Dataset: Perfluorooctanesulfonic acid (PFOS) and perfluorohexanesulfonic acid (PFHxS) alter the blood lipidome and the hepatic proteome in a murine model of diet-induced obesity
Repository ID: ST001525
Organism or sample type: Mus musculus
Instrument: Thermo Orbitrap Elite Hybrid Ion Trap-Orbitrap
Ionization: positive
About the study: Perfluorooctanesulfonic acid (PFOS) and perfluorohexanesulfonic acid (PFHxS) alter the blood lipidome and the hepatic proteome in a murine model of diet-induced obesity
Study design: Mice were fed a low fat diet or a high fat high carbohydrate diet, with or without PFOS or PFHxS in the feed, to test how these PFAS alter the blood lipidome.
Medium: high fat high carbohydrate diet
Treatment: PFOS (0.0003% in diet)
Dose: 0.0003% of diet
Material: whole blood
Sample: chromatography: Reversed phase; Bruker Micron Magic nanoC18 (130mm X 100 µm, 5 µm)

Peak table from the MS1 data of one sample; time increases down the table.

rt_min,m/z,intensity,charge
34.89,1038.268,1.1e3,1
34.89,463.146,9.5e2,-
34.89,529.350,9.4e2,-
34.89,415.320,9.2e2,-
34.95,389.171,3.9e3,-
34.95,437.235,1.4e3,-
34.95,369.225,1.2e3,-
34.95,371.277,1.2e3,-
35.02,526.291,3.4e3,-
35.02,447.271,1.8e3,-
35.02,441.104,1.8e3,-
35.02,487.302,1.6e3,-
35.02,458.099,1.3e3,-
35.02,608.368,9.8e2,-
35.02,625.392,9.4e2,-
35.07,405.261,7.4e3,1
35.07,532.113,4.4e3,-
35.07,538.148,2.3e3,-
35.07,439.230,1.7e3,-
35.07,367.246,1.4e3,-
35.07,630.379,1.4e3,-
35.07,371.258,1.3e3,-
35.07,396.976,1.2e3,-
35.07,715.923,1.1e3,-
35.07,671.896,1.1e3,-
35.07,649.884,1.1e3,-
35.07,522.354,9.5e2,-
35.07,393.262,9.1e2,-
35.07,835.501,8.8e2,-
35.14,423.289,2.8e3,-
35.14,423.148,1.4e3,-
35.14,508.281,1.2e3,-
35.14,578.102,1.2e3,-
35.14,473.057,1.1e3,-
35.14,545.344,1.1e3,-
35.14,664.461,1.1e3,-
35.22,373.274,4.6e3,-
35.22,362.913,3.1e3,-
35.22,548.273,1.2e3,-
35.22,361.162,9.6e2,-
35.24,419.277,4.3e3,-
35.24,398.067,4.3e3,-
35.24,391.246,2.9e3,-
35.24,634.450,1.8e3,-
35.24,703.422,1.4e3,-
35.24,469.135,1.1e3,-
35.24,413.305,9.3e2,-
35.24,425.128,9.3e2,-
35.24,605.135,8.5e2,-
35.28,576.104,3.5e3,-
35.28,397.274,2.0e3,-
35.28,385.178,1.2e3,-
35.32,551.107,6.1e3,1
35.32,573.088,4.3e3,-
35.32,363.214,4.0e3,-
35.32,385.273,3.6e3,1
35.32,427.059,2.2e3,-
35.32,527.295,1.3e3,-
35.32,367.263,1.3e3,-
35.32,360.221,1.1e3,-
35.32,451.320,9.1e2,-
35.32,401.215,9.0e2,-
35.34,367.085,2.2e3,-
35.34,383.098,9.9e2,-
35.34,874.571,8.5e2,-
35.39,461.287,3.6e3,-
35.39,621.415,2.2e3,-
35.39,403.283,1.3e3,-
35.44,530.418,2.3e3,-
35.44,595.379,1.4e3,-
35.44,451.186,1.1e3,-
35.44,382.044,1.1e3,-
35.44,481.157,1.1e3,-
35.44,460.197,8.4e2,-
35.50,403.139,2.8e3,-
35.50,522.117,1.5e3,-
35.50,544.105,1.3e3,-
35.50,704.191,1.1e3,-
35.50,369.189,1.1e3,-
35.50,469.292,9.6e2,-
35.54,384.098,7.7e3,-
35.54,373.104,5.2e3,-
35.54,595.135,2.1e3,-
35.54,638.126,1.3e3,-
35.54,491.084,1.2e3,-
35.57,589.834,2.5e3,2
35.57,387.289,2.4e3,-
35.57,381.084,2.2e3,-
35.57,395.167,2.1e3,-
35.57,766.529,1.4e3,-
35.57,425.127,1.1e3,-
35.57,712.144,1.1e3,-
35.57,527.332,9.4e2,-
35.57,781.552,8.7e2,-
35.59,361.234,1.3e4,1
35.59,359.101,8.8e3,1
35.59,578.842,3.0e3,2
35.59,1156.680,1.7e3,-
35.59,449.096,1.1e3,-
35.59,547.076,1.1e3,-
35.59,683.432,1.0e3,-
35.59,835.500,9.3e2,-
35.59,403.209,8.9e2,-
35.59,615.369,8.9e2,-
35.62,365.319,2.0e3,-
35.62,350.202,1.2e3,-
35.62,545.114,1.1e3,-
35.62,430.888,1.0e3,-
35.62,427.068,9.7e2,-
35.64,736.496,2.4e3,-
35.64,630.190,2.3e3,1
35.64,747.448,1.6e3,-
35.64,443.112,1.5e3,-
35.64,360.066,1.5e3,-
35.64,507.065,1.1e3,-
35.64,434.082,9.4e2,-
35.64,397.117,8.2e2,-
35.64,443.083,8.0e2,-
35.67,628.192,6.3e3,-
35.67,532.113,3.2e3,1
35.67,678.476,1.7e3,-
35.67,590.424,1.6e3,-
35.67,546.398,1.3e3,-
35.67,363.251,9.4e2,-
35.67,435.308,8.7e2,-
35.67,523.323,8.5e2,-
35.73,506.359,3.9e3,-
35.73,383.330,2.4e3,-
35.73,435.272,1.9e3,-
35.73,479.297,1.3e3,-
35.73,397.310,1.1e3,-
35.73,564.089,1.1e3,-
35.73,535.969,1.1e3,-
35.73,596.135,1.1e3,-
35.73,782.187,1.0e3,-
35.73,462.948,9.4e2,-
35.79,585.373,2.7e3,1
35.79,381.315,1.1e3,-
35.79,393.243,1.1e3,-
35.79,451.320,9.7e2,-
35.79,367.173,8.7e2,-
35.83,629.193,3.0e3,-
35.83,722.502,2.0e3,-
35.83,389.230,1.9e3,-
35.83,603.331,1.8e3,-
35.83,475.018,1.2e3,-
35.83,427.089,1.1e3,-
35.83,649.122,8.4e2,-
35.89,405.165,3.2e3,-
35.89,730.454,2.4e3,-
35.89,691.384,2.3e3,-
35.89,1074.304,1.1e3,-
35.89,777.230,1.1e3,-
35.89,543.098,1.0e3,-
35.89,675.377,8.5e2,-
35.92,647.358,3.0e3,-
35.92,433.089,1.4e3,-
35.92,697.359,1.3e3,-
35.92,741.385,1.0e3,-
35.92,376.702,9.3e2,-
35.97,351.120,2.8e3,-
36.01,414.215,1.3e4,1
36.01,768.535,1.0e4,1
36.01,358.248,8.4e3,1
36.01,421.317,7.5e3,1
36.01,751.509,7.1e3,1
36.01,449.347,2.2e3,-
36.01,376.719,1.7e3,-
36.01,382.208,1.7e3,-
36.06,434.312,1.5e3,-
36.06,431.261,1.4e3,-
36.06,376.548,1.2e3,-
36.08,363.177,1.4e3,-
36.12,383.080,1.0e4,-
36.12,464.208,1.6e3,-
36.12,350.088,1.1e3,-
36.17,350.988,9.9e3,-
36.17,616.174,3.9e3,1
36.17,1038.268,2.1e3,-
36.17,352.984,2.1e3,-
36.17,1074.304,1.5e3,1
36.17,434.082,1.4e3,-
36.17,1073.306,1.3e3,-
36.17,413.305,1.3e3,-
36.17,393.225,1.2e3,-
36.17,478.292,9.0e2,-
36.22,537.148,4.6e3,1
36.22,370.295,3.1e3,-
36.22,475.055,2.3e3,-
36.22,664.460,1.5e3,-
36.22,576.409,1.5e3,-
36.22,456.120,1.3e3,-
36.22,399.039,1.0e3,-
36.22,403.283,9.4e2,-
36.27,381.101,1.3e4,1
36.27,389.112,1.2e4,-
36.27,709.146,6.4e3,-
36.27,399.021,6.4e3,-
36.27,377.230,2.1e3,-
36.27,375.250,1.8e3,-
36.27,439.089,1.5e3,-
36.27,679.458,1.3e3,-
36.27,396.976,1.3e3,-
36.27,361.199,1.1e3,-
36.27,469.135,1.1e3,-
36.27,377.194,1.1e3,-
36.27,477.281,1.0e3,-
36.27,704.210,9.4e2,-
36.29,478.329,4.3e3,-
36.29,577.133,1.7e3,-
36.29,383.243,1.6e3,-
36.29,369.279,1.3e3,-
36.29,383.258,1.2e3,-
36.29,379.209,1.0e3,-
36.29,417.225,9.3e2,-
36.29,425.128,8.6e2,-
36.33,379.122,3.0e3,-
36.33,395.259,2.2e3,-
36.33,395.099,1.1e3,-
36.33,787.666,1.1e3,-
36.33,725.555,9.6e2,-
36.35,623.154,3.5e3,1
36.35,425.110,2.4e3,-
36.35,1037.268,2.1e3,-
36.35,381.315,1.7e3,-
36.35,373.220,1.7e3,-
36.35,1072.305,1.6e3,-
36.35,403.941,1.1e3,-
36.35,474.077,1.0e3,-
36.35,369.125,9.7e2,-
36.35,457.117,9.0e2,-
36.38,365.284,4.0e3,-
36.38,762.597,1.5e3,-
36.38,415.357,1.4e3,-
36.38,397.117,1.0e3,-
36.38,425.267,9.6e2,-
36.40,423.142,4.5e3,-
36.40,395.063,4.2e3,-
36.40,379.086,1.7e3,-
36.40,733.555,1.5e3,-
36.40,459.024,1.3e3,-
36.40,543.327,1.1e3,-
36.40,542.323,1.1e3,-
36.45,471.308,2.6e3,-
36.45,383.295,2.3e3,-
36.45,395.294,1.8e3,-
36.45,532.117,1.6e3,-
36.45,546.486,1.5e3,-
36.45,501.077,1.4e3,-
36.45,401.054,1.4e3,-
36.45,363.289,1.3e3,-
36.45,636.421,1.2e3,-
36.45,461.288,1.1e3,-
36.51,353.267,1.1e3,-
36.51,542.120,1.1e3,-
36.51,435.272,1.1e3,-
36.58,461.212,1.3e4,1
36.58,367.332,5.7e3,-
36.58,363.213,4.3e3,-
36.72,448.218,7.5e3,-
36.72,432.068,2.9e3,-
36.72,664.461,1.2e3,-
36.72,406.350,1.2e3,-
36.72,380.135,1.1e3,-
36.78,400.249,7.4e3,-
36.78,375.047,4.7e3,-
36.78,710.147,3.6e3,1
36.78,367.209,3.2e3,-
36.78,445.292,2.8e3,-
36.78,379.246,1.1e3,-
36.82,473.039,8.5e3,1
36.82,390.111,2.6e3,-
36.82,781.553,2.1e3,-
36.82,397.310,2.0e3,-
36.82,485.359,1.9e3,-
36.82,522.354,1.2e3,-
36.82,425.267,1.2e3,-
36.82,358.227,9.7e2,-
36.82,565.087,9.6e2,-
36.87,431.069,9.9e3,-
36.87,387.272,4.2e3,-
36.87,401.341,2.9e3,1
36.87,429.298,1.2e3,-
36.87,367.263,1.1e3,-
36.87,363.251,1.0e3,-
36.87,581.102,1.0e3,-
36.87,639.070,9.2e2,-
36.87,426.291,9.1e2,-
36.92,417.282,7.9e3,-
36.92,380.200,6.4e3,-
36.92,461.308,3.4e3,-
36.92,441.068,2.0e3,-
36.92,806.566,1.5e3,-
36.92,504.344,1.4e3,-
36.92,731.604,1.1e3,-
36.92,393.101,1.1e3,-
36.92,409.115,1.0e3,-
36.92,499.145,1.0e3,-
36.92,443.298,9.8e2,-
36.95,397.078,9.1e3,-
36.95,471.060,8.4e3,1
36.95,381.261,6.7e3,-
36.95,413.096,6.7e3,-
36.95,547.057,3.4e3,-
36.95,659.285,1.8e3,-
36.95,381.298,1.8e3,-
36.95,399.075,1.3e3,-
36.95,433.256,1.1e3,-
37.00,529.137,4.6e3,1
37.00,389.266,2.5e3,-
37.00,369.336,2.0e3,-
37.00,479.332,1.3e3,-
37.00,515.086,1.3e3,-
37.00,631.191,1.2e3,-
37.00,443.083,1.2e3,-
37.00,383.100,1.2e3,-
37.00,425.128,1.1e3,-
37.05,417.017,3.2e3,-
37.05,464.283,2.7e3,-
37.05,704.191,1.1e3,-
37.05,443.104,9.0e2,-
37.09,431.191,5.9e3,-
37.09,367.300,2.6e3,-
37.09,545.114,1.7e3,-
37.09,549.056,1.4e3,-
37.09,548.058,1.4e3,-
37.09,548.273,1.2e3,-
37.09,492.034,1.2e3,-
37.09,393.084,1.1e3,-
37.11,399.058,1.1e4,-
37.11,753.611,3.7e3,-
37.11,496.339,2.9e3,-
37.11,403.282,1.5e3,-
37.11,543.098,1.4e3,-
37.11,620.435,1.4e3,-
37.11,455.350,1.4e3,-
37.11,509.166,1.3e3,-
37.11,395.295,1.1e3,-
37.11,460.197,1.0e3,-
37.11,739.648,9.8e2,-
37.11,763.602,9.7e2,-
37.14,399.123,1.3e4,1
37.14,353.344,2.7e3,-
37.14,433.047,2.7e3,-
37.14,354.193,2.0e3,-
37.14,401.054,1.8e3,-
37.14,427.282,1.6e3,-
37.14,379.300,1.2e3,-
37.14,459.096,1.0e3,-
37.14,397.096,1.0e3,-
37.14,384.253,9.9e2,-
37.16,365.230,4.0e3,-
37.16,475.038,2.3e3,-
37.16,433.065,2.2e3,-
37.16,407.117,1.5e3,-
37.16,530.322,9.6e2,-
37.20,637.126,4.5e3,1
37.20,787.667,1.6e3,-
37.20,704.210,1.4e3,-
37.20,597.133,1.3e3,-
37.20,363.289,1.2e3,-
37.20,501.107,1.1e3,-
37.20,429.298,1.0e3,-
37.24,636.128,6.7e3,-
37.24,577.517,4.7e3,1
37.24,594.310,3.1e3,-
37.24,389.305,2.9e3,-
37.24,451.320,2.0e3,-
37.24,441.104,1.8e3,-
37.24,398.081,1.6e3,-
37.24,423.148,1.3e3,-
37.24,504.308,9.3e2,-
37.24,636.422,9.0e2,-
37.30,780.549,4.5e3,-
37.30,382.283,2.6e3,-
37.30,804.549,2.4e3,1
37.30,457.044,2.2e3,-
37.30,603.533,2.2e3,-
37.30,385.293,1.8e3,-
37.30,567.066,1.5e3,-
37.30,385.179,1.3e3,-
37.30,517.065,9.7e2,-
37.30,453.298,9.6e2,-
37.30,517.101,8.5e2,-
37.34,443.277,2.8e3,-
37.34,400.057,2.3e3,-
37.34,718.536,1.8e3,-
37.34,433.089,1.6e3,-
37.34,756.550,1.6e3,-
37.34,370.355,1.4e3,-
37.34,383.204,1.3e3,-
37.34,369.125,1.2e3,-
37.34,469.136,1.2e3,-
37.34,367.209,1.2e3,-
37.34,409.329,1.1e3,-
37.38,407.147,3.1e3,-
37.38,389.251,2.7e3,-
37.38,380.949,1.6e3,-
37.38,712.145,1.2e3,-
37.38,419.038,1.2e3,-
